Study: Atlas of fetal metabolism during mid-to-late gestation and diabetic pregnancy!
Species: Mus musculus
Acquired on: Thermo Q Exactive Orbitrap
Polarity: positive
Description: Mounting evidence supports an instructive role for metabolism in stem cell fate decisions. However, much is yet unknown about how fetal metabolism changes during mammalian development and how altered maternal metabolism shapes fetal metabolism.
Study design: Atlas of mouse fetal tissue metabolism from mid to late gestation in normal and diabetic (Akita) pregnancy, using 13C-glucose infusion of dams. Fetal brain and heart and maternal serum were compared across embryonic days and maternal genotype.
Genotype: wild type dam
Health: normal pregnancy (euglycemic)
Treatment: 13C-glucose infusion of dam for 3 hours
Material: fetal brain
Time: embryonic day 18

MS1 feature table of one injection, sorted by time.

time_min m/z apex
25.93 171.1053 7.1e3
25.93 194.1288 4.4e3
25.93 104.0592 4.3e3
25.93 139.0863 4.3e3
25.93 268.1031 4.3e3
25.93 193.1431 4.0e3
25.93 309.1799 4.0e3
25.93 171.1236 3.8e3
25.93 347.1953 3.4e3
25.99 212.1046 2.4e4
25.99 87.0445 4.4e3
25.99 209.1530 3.8e3
25.99 371.3144 3.7e3
26.06 264.2522 4.6e3
26.06 239.0407 3.9e3
26.06 218.2112 3.7e3
26.11 171.1734 1.2e4
26.11 138.0911 4.7e3
26.11 388.3411 3.5e3
26.18 226.1219 4.5e3
26.18 344.0334 4.0e3
26.24 212.0138 3.8e4
26.30 214.2162 6.4e3
26.30 215.1019 4.1e3
26.30 366.2094 3.9e3
26.36 331.1851 4.1e3
26.36 196.1175 3.9e3
26.41 200.2368 7.3e3
26.41 213.1953 7.2e3
26.41 174.1849 6.3e3
26.41 112.0507 4.3e3
26.41 333.1883 3.9e3
26.47 158.1901 3.6e4
26.47 280.1535 4.1e3
26.47 198.1487 3.4e3
26.53 186.2213 3.9e4
26.53 192.1381 3.8e3
26.59 171.1196 6.2e3
26.59 239.2365 5.2e3
26.71 140.0703 4.6e3
26.71 141.0507 4.0e3
26.71 380.3357 3.7e3
26.71 122.0965 3.5e3
26.77 212.1750 3.5e4
26.77 171.0897 9.2e3
26.77 460.0335 4.0e3
26.82 212.1358 1.1e4
26.82 257.2213 4.1e3
26.82 194.1288 4.1e3
26.88 215.1572 5.5e3
26.88 223.1684 4.4e3
26.88 262.9427 4.4e3
26.88 127.0753 3.9e3
26.88 205.1181 3.8e3
26.88 120.0809 3.6e3
26.94 239.1484 6.5e3
26.94 211.0668 3.7e3
27.00 135.1167 5.2e3
27.00 194.1538 4.6e3
27.00 240.1225 4.3e3
27.00 226.0973 4.1e3
27.00 179.1063 3.9e3
27.00 294.1325 3.6e3
27.06 242.1746 4.0e3
27.06 199.0964 3.7e3
27.11 212.1307 2.7e4
27.11 370.1851 5.0e3
27.11 150.0759 4.7e3
27.17 184.9657 4.5e3
27.23 212.1248 1.7e4
27.23 201.1482 4.4e3
27.23 231.1586 4.0e3
27.29 212.0704 8.2e3
27.29 343.2047 5.1e3
27.34 327.1694 3.8e3
27.40 212.0106 3.2e4
27.40 212.0747 8.8e3
27.40 410.1830 4.3e3
27.40 254.1492 3.9e3
27.46 118.0722 4.7e3
27.46 300.9273 4.2e3
27.58 155.0812 3.5e3
27.63 216.2319 4.7e3
27.63 219.1950 4.5e3
27.69 104.0823 5.7e3
27.69 211.0667 4.3e3
